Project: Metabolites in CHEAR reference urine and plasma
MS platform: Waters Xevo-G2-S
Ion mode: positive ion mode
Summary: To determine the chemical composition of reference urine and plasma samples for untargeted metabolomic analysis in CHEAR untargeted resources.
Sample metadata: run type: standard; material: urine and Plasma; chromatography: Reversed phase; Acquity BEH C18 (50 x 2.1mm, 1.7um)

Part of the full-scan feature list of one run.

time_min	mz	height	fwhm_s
3.40	386.843	7.7e2	8
3.40	137.967	6.5e2	6
3.40	109.522	4.1e2	13
3.40	145.976	2.9e2	14
3.42	538.541	6.1e2	21
3.42	191.962	5.4e2	5
3.42	140.998	4.9e2	7
3.42	427.868	4.7e2	11
3.42	142.953	4.6e2	11
3.42	173.948	4.5e2	14
3.42	119.518	4.4e2	5
3.42	149.083	4.0e2	9
3.42	224.989	3.5e2	16
3.42	274.047	2.9e2	22
3.42	385.352	2.4e2	11
3.42	165.114	2.1e2	12
3.44	229.139	6.7e2	11
3.44	291.888	5.8e2	5
3.44	229.905	4.3e2	9
3.44	242.884	4.3e2	8
3.44	566.581	4.2e2	13
3.44	208.102	3.9e2	12
3.44	154.968	3.9e2	9
3.44	158.156	3.8e2	20
3.44	195.110	2.0e2	6
3.46	170.097	6.7e2	7
3.46	375.880	5.5e2	7
3.46	125.988	3.1e2	12
3.46	358.195	2.9e2	8
3.46	476.288	2.7e2	14
3.47	339.859	6.5e2	12
3.47	194.126	6.3e2	12
3.47	154.995	4.8e2	9
3.47	566.567	4.1e2	13
3.47	199.178	4.1e2	20
3.47	239.154	4.0e2	17
3.47	275.944	2.5e2	6
3.49	201.990	6.7e2	24
3.49	280.095	6.5e2	19
3.49	384.332	4.1e2	13
3.49	300.205	3.8e2	11
3.49	158.003	3.4e2	8
3.51	448.357	7.7e2	10
3.51	388.251	5.8e2	32
3.51	399.247	5.5e2	8
3.51	332.888	4.4e2	11
3.51	344.229	3.9e2	4
3.51	537.874	3.4e2	7
3.51	182.196	3.3e2	14
3.51	145.104	3.2e2	8
3.51	427.859	3.1e2	4
3.51	335.861	3.1e2	8
3.51	638.661	2.5e2	6
3.51	134.072	2.5e2	7
3.52	171.140	6.8e2	12
3.52	140.991	4.9e2	8
3.52	523.829	4.4e2	13
3.52	284.202	4.2e2	7
3.52	139.959	4.2e2	11
3.52	222.124	3.7e2	12
3.52	289.894	3.4e2	7
3.52	195.116	3.3e2	9
3.52	142.958	3.3e2	6
3.52	134.064	3.1e2	12
3.52	118.064	3.0e2	12
3.52	139.970	2.5e2	9
3.52	400.260	2.4e2	9
3.54	178.989	4.2e2	6
3.54	344.215	4.2e2	11
3.54	230.137	4.0e2	9
3.54	131.163	3.8e2	8
3.54	130.066	3.3e2	31
3.54	124.081	3.2e2	10
3.54	564.356	2.6e2	29
3.54	208.095	2.3e2	6
3.56	300.900	6.8e2	5
3.56	282.898	5.6e2	9
3.56	239.141	4.7e2	9
3.56	133.993	3.3e2	7
3.56	283.169	3.2e2	8
3.56	282.222	2.4e2	9
3.56	92.036	1.8e2	8
3.58	195.991	5.6e2	9
3.58	432.283	4.8e2	13
3.58	170.091	4.6e2	10
3.58	132.528	3.9e2	10
3.58	147.982	3.7e2	8
3.58	199.180	3.0e2	9
3.58	252.228	2.9e2	10
3.58	288.878	2.0e2	10
3.59	222.108	3.7e2	10
3.59	608.389	1.9e2	12
3.61	313.879	4.6e2	12
3.61	393.203	3.4e2	4
3.63	184.986	6.5e2	8
3.63	426.289	3.1e2	8
3.64	142.934	6.0e2	6
3.64	223.995	5.2e2	7
3.66	378.846	4.2e2	7
3.66	173.080	4.2e2	8
3.66	157.091	3.1e2	6
3.66	264.840	2.9e2	8
3.66	242.869	2.4e2	6
3.68	113.106	4.9e2	10
3.68	294.864	3.8e2	17
3.69	140.070	3.0e2	7
3.71	242.928	4.1e2	8
3.71	481.263	3.9e2	10
3.71	178.122	3.3e2	5
3.71	389.250	3.1e2	8
3.71	283.884	2.3e2	5
3.73	230.142	7.2e2	19
3.73	587.557	5.7e2	7
3.73	337.092	4.1e2	11
3.73	440.817	3.0e2	14
3.75	349.176	7.1e2	10
3.75	587.546	6.8e2	16
3.75	436.893	4.7e2	12
3.77	504.848	6.7e2	12
3.77	337.110	6.5e2	13
3.77	393.210	6.3e2	19
3.77	436.887	6.0e2	13
3.77	368.896	5.8e2	13
3.77	232.900	5.4e2	6
3.77	437.239	5.4e2	19
3.77	630.808	5.3e2	12
3.77	922.714	4.9e2	11
3.77	828.825	4.3e2	8
3.77	572.827	3.9e2	11
3.77	100.112	3.3e2	40
3.78	352.896	7.1e2	11
3.78	624.850	6.9e2	8
3.78	388.851	5.3e2	8
3.78	932.748	4.6e2	5
3.78	1084.715	4.4e2	7
3.78	140.066	4.3e2	20
3.78	796.776	4.3e2	9
3.78	624.829	4.2e2	7
3.78	760.842	4.2e2	9
3.78	712.798	4.0e2	7
3.78	508.882	3.2e2	9
3.80	712.821	7.3e2	7
3.80	216.930	6.8e2	8
3.80	708.833	6.8e2	9
3.80	984.769	6.6e2	8
3.80	320.867	6.2e2	10
3.80	524.835	5.7e2	5
3.80	906.784	5.6e2	6
3.80	592.812	5.0e2	12
3.80	1100.756	4.8e2	7
3.80	848.814	4.8e2	4
3.80	708.805	4.6e2	10
3.80	436.854	4.2e2	10
3.80	624.869	3.9e2	10
3.80	922.751	3.5e2	7
3.80	1126.679	3.1e2	5
3.80	301.064	2.7e2	8
3.80	508.833	2.6e2	9
3.82	770.822	7.4e2	9
3.82	456.838	6.6e2	12
3.82	776.787	6.5e2	9
3.82	320.860	5.5e2	10
3.82	1120.739	5.3e2	4
3.82	640.817	5.0e2	7
3.82	301.079	5.0e2	18
3.82	626.848	4.9e2	5
3.82	660.805	4.6e2	11
3.82	446.822	4.6e2	13
3.82	867.814	3.8e2	5
3.82	358.861	3.2e2	21
3.83	780.809	6.4e2	6
3.83	844.771	6.1e2	9
3.83	337.121	3.5e2	18
3.83	1064.743	3.3e2	8
3.83	906.730	2.9e2	10
3.85	174.089	7.3e2	6
3.85	142.946	7.1e2	13
3.85	365.136	5.6e2	11
3.85	313.226	4.5e2	5
3.85	142.930	2.9e2	10
3.87	560.523	7.3e2	23
3.87	185.115	7.1e2	14
3.87	537.532	5.1e2	8
3.87	559.493	4.3e2	13
3.87	167.082	3.7e2	5
3.88	305.144	6.6e2	9
3.88	210.924	5.7e2	7
3.88	378.836	5.4e2	10
3.88	118.091	5.1e2	11
3.88	331.207	4.6e2	12
3.88	372.836	3.8e2	8
3.90	180.994	5.5e2	6
3.90	184.108	4.7e2	13
3.92	372.827	5.2e2	18
3.92	556.294	5.2e2	6
3.92	283.892	4.5e2	5
3.92	352.877	4.4e2	6
3.92	241.884	4.2e2	4
3.92	178.992	3.8e2	8
3.92	362.822	3.4e2	9
